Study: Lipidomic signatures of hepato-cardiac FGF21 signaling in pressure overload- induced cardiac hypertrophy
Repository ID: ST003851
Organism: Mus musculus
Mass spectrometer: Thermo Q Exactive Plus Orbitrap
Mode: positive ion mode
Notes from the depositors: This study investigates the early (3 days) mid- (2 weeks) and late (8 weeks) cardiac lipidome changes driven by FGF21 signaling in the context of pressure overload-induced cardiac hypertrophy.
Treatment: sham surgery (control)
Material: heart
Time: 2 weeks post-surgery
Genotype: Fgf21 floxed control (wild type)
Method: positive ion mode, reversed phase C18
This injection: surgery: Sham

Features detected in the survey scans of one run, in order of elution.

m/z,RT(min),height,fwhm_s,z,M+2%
187.2533,7.73,1.5e5,9,-,-
274.1642,7.73,1.2e5,28,-,-
318.3147,7.73,9.2e4,31,-,-
770.5084,7.75,1.5e6,15,1,11
730.5097,7.75,2.6e5,13,-,-
770.5688,7.75,2.5e5,13,-,-
786.4843,7.75,1.7e5,6,-,-
606.5091,7.75,1.7e5,7,-,-
302.3046,7.75,1.1e5,54,-,-
159.1166,7.75,9.2e4,5,-,-
155.0852,7.75,8.0e4,11,-,-
641.5505,7.77,6.3e5,8,1,-
279.1585,7.77,2.6e5,78,-,-
1495.0894,7.77,2.4e5,15,-,-
802.5739,7.77,2.3e5,15,-,-
901.5798,7.77,1.9e5,8,-,-
199.1802,7.77,1.9e5,71,-,-
153.0696,7.77,9.0e4,6,-,-
171.1853,7.79,7.1e5,11,-,-
918.6045,7.79,3.5e5,11,1,-
440.3575,7.79,1.7e5,54,-,-
660.4892,7.79,1.3e5,30,-,-
222.1120,7.79,1.2e5,54,-,-
486.3546,7.79,1.1e5,32,-,-
496.4201,7.79,9.1e4,22,-,-
362.2682,7.79,8.9e4,18,-,-
614.4834,7.79,8.8e4,30,-,-
358.3671,7.79,8.0e4,33,-,-
348.3253,7.79,7.8e4,15,-,-
716.5584,7.81,5.5e5,12,1,-
627.5345,7.81,5.2e5,15,1,-
843.5835,7.81,5.1e5,12,1,-
619.4391,7.81,1.8e5,15,-,-
226.1797,7.81,1.2e5,32,-,-
637.4836,7.81,1.1e5,12,-,-
860.6151,7.84,1.8e6,16,1,18
1490.0549,7.84,1.0e6,11,1,46
826.5559,7.84,2.9e5,12,1,-
913.6611,7.84,1.3e5,10,-,-
519.7132,7.84,9.2e4,12,3,-
